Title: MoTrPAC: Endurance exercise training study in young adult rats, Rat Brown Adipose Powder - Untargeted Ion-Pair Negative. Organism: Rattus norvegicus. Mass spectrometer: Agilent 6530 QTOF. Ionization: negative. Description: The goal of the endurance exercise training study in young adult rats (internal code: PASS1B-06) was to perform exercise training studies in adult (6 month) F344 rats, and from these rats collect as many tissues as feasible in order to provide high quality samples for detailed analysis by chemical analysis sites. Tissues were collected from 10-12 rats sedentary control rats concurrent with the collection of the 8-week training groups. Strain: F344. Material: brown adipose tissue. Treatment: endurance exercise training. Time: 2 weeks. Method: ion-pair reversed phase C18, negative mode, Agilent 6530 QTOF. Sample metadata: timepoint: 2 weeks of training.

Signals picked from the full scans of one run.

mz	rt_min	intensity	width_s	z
236.972	7.71	6.1e3	16	-
489.021	7.71	5.1e3	6	-
580.986	7.71	4.9e3	14	-
440.965	7.71	4.7e3	11	-
511.228	7.71	4.1e3	5	-
522.966	7.71	4.0e3	15	1
444.971	7.71	3.1e3	6	-
119.947	7.71	2.8e3	13	-
318.976	7.71	2.6e3	9	-
491.997	7.71	2.5e3	6	-
604.969	7.71	2.4e3	14	-
442.970	7.71	2.3e3	8	-
622.976	7.71	2.3e3	29	-
490.995	7.71	2.3e3	4	-
426.022	7.71	2.3e3	18	-
407.019	7.73	1.0e4	5	1
143.992	7.73	7.6e3	17	-
498.984	7.73	6.5e3	14	-
651.037	7.73	5.2e3	4	-
409.993	7.73	5.0e3	7	-
482.997	7.73	4.9e3	7	-
358.949	7.73	4.3e3	17	-
418.094	7.73	4.1e3	5	-
400.987	7.73	3.7e3	15	-
673.018	7.73	3.7e3	4	-
306.073	7.73	3.4e3	10	-
511.018	7.73	3.3e3	12	-
571.024	7.73	3.1e3	6	-
524.982	7.73	3.0e3	4	-
522.231	7.73	3.0e3	5	-
494.201	7.73	2.8e3	7	-
606.998	7.73	2.6e3	6	-
396.984	7.73	2.4e3	6	-
387.026	7.75	7.8e3	15	-
425.974	7.75	4.0e3	16	-
629.053	7.75	3.4e3	5	-
438.990	7.75	3.2e3	15	-
669.004	7.75	2.3e3	14	-
363.007	7.76	3.4e3	16	-
343.969	7.76	2.9e3	16	-
383.985	7.76	2.8e3	20	-
392.969	7.76	2.4e3	11	-
343.999	7.78	3.9e3	7	-
282.959	7.78	3.6e3	18	-
319.954	7.78	2.6e3	16	-
219.979	7.80	5.9e3	19	-
200.955	7.80	4.5e3	7	-
222.952	7.80	2.5e3	5	-
250.994	7.80	2.5e3	5	-
253.969	7.81	5.6e3	6	-
360.972	7.81	4.8e3	6	-
276.942	7.81	4.6e3	19	-
512.971	7.81	2.7e3	5	-
348.965	7.81	2.6e3	5	-
96.970	7.83	9.8e3	11	-
168.991	7.83	6.1e3	8	-
338.990	7.83	4.2e3	6	-
279.916	7.83	2.3e3	15	-
268.916	7.85	3.0e3	9	-
599.985	7.86	3.7e3	7	-
524.982	7.86	3.1e3	7	-
839.042	7.88	9.8e3	4	1
861.026	7.88	6.0e3	5	1
583.058	7.88	5.6e3	7	1
511.037	7.88	5.2e3	6	1
78.960	7.88	5.1e3	11	-
211.002	7.88	3.6e3	6	-
442.986	7.88	3.1e3	7	-
527.962	7.88	2.9e3	7	-
440.966	7.88	2.6e3	7	-
706.993	7.88	2.5e3	6	-
520.973	7.88	2.5e3	7	-
423.970	7.90	9.8e3	7	1
386.024	7.90	9.3e3	7	-
427.014	7.90	9.3e3	8	1
429.988	7.90	8.6e3	7	1
1009.048	7.90	6.9e3	6	1
438.970	7.90	6.6e3	7	-
503.001	7.90	6.0e3	7	-
1163.078	7.90	5.5e3	5	1
691.028	7.90	5.0e3	6	1
280.023	7.90	4.9e3	6	-
1031.029	7.90	4.7e3	6	1
1185.058	7.90	4.6e3	5	1
685.013	7.90	4.6e3	6	-
302.004	7.90	4.6e3	7	-
767.022	7.90	4.1e3	7	1
481.016	7.90	4.1e3	8	-
505.977	7.90	3.7e3	7	-
441.946	7.90	3.5e3	7	-
509.016	7.90	3.4e3	8	-
471.040	7.90	3.0e3	5	-
508.949	7.90	3.0e3	7	-
789.004	7.90	2.9e3	7	-
528.018	7.90	2.8e3	4	-
1113.039	7.90	2.6e3	6	-
842.057	7.90	2.5e3	4	-
504.940	7.90	2.4e3	7	-
465.025	7.90	2.3e3	5	-
754.023	7.91	1.3e4	7	1
492.984	7.91	8.4e3	7	1
486.968	7.91	6.5e3	7	1
748.007	7.91	5.9e3	7	1
1100.043	7.91	4.1e3	5	1
745.032	7.91	3.2e3	6	-
832.984	7.91	3.0e3	6	1
1094.025	7.91	2.8e3	6	1
161.914	7.91	2.4e3	10	-
769.990	7.93	4.0e3	7	-
789.075	7.93	2.4e3	4	-
577.962	7.95	2.8e3	6	-
1063.017	7.98	2.8e3	6	-
686.039	8.00	1.0e4	6	1
1019.050	8.00	8.5e3	4	1
1034.060	8.00	4.2e3	8	-
1056.042	8.00	2.8e3	5	-
59.011	8.00	2.6e3	6	-
1087.021	8.01	9.6e3	6	-
795.974	8.01	5.5e3	6	1
517.000	8.01	4.9e3	5	-
739.000	8.01	3.0e3	6	-
1109.001	8.01	2.7e3	6	-
782.065	8.01	2.6e3	6	-
607.026	8.01	2.3e3	6	1
446.934	8.03	1.2e4	6	-
1102.030	8.03	1.1e4	6	-
444.982	8.03	1.0e4	6	1
979.948	8.03	8.3e3	6	1
801.991	8.03	8.1e3	6	1
447.951	8.03	6.2e3	6	-
718.060	8.03	5.0e3	4	1
1050.566	8.03	3.9e3	4	2
810.985	8.03	3.8e3	6	-
453.969	8.03	3.6e3	6	-
434.041	8.03	3.5e3	6	-
306.055	8.03	3.2e3	5	-
1058.576	8.03	2.8e3	4	1
1061.553	8.03	2.5e3	5	2
1124.011	8.03	2.5e3	5	-
466.963	8.03	2.4e3	5	-
519.016	8.03	2.3e3	6	-
1095.060	8.05	1.2e4	5	-
446.997	8.05	1.2e4	6	-
384.006	8.05	6.8e3	5	-
816.999	8.05	6.7e3	8	-
1117.039	8.05	4.3e3	5	-
370.043	8.05	3.7e3	5	-
1069.060	8.05	3.6e3	4	1
983.924	8.05	3.5e3	6	-
234.959	8.05	3.3e3	6	-
450.994	8.05	3.1e3	6	-
1118.021	8.05	3.1e3	5	1
78.954	8.05	3.0e3	6	-
1104.028	8.05	2.7e3	5	1
433.030	8.05	2.4e3	4	-
1097.048	8.05	2.3e3	5	-
747.037	8.06	6.6e3	5	-
510.943	8.06	3.5e3	8	-
832.968	8.06	2.3e3	7	-
141.017	8.11	3.5e3	24	-
408.007	8.11	2.6e3	10	-
217.003	8.13	6.8e3	26	-
214.182	8.15	4.1e3	23	-
299.006	8.16	3.6e3	24	-
381.010	8.16	3.0e3	24	-
234.976	8.16	2.4e3	23	-
301.980	8.18	2.3e3	24	-
161.914	8.25	3.8e3	24	-
219.978	8.30	4.7e3	24	-
134.048	8.35	3.7e3	5	-
143.992	8.35	2.8e3	24	-
356.103	8.35	2.6e3	5	-
434.072	8.36	5.1e3	6	1
354.135	8.38	3.5e3	8	-
222.953	8.38	3.3e3	24	-
116.929	8.38	2.5e3	32	-
225.927	8.40	4.8e3	22	-
643.250	8.40	2.3e3	11	-
420.043	8.45	4.5e3	4	-
358.199	8.45	2.4e3	14	-
321.049	8.46	4.7e3	6	-
273.997	8.46	2.5e3	4	-
682.128	8.50	9.6e3	4	-
513.036	8.50	7.0e3	12	1
1027.176	8.50	6.1e3	5	1
680.111	8.50	5.2e3	4	-
668.113	8.50	4.4e3	4	1
801.080	8.50	4.3e3	13	1
1029.189	8.50	4.3e3	4	-
670.092	8.50	4.2e3	10	-
453.016	8.50	2.7e3	13	-
504.045	8.51	8.9e3	10	-
794.059	8.51	8.6e3	11	1
791.088	8.51	8.0e3	9	-
707.135	8.51	6.0e3	6	-
507.020	8.51	5.1e3	10	-
509.994	8.51	4.8e3	16	-
526.028	8.51	4.5e3	12	1
360.073	8.51	3.2e3	7	-
430.063	8.51	3.0e3	9	-
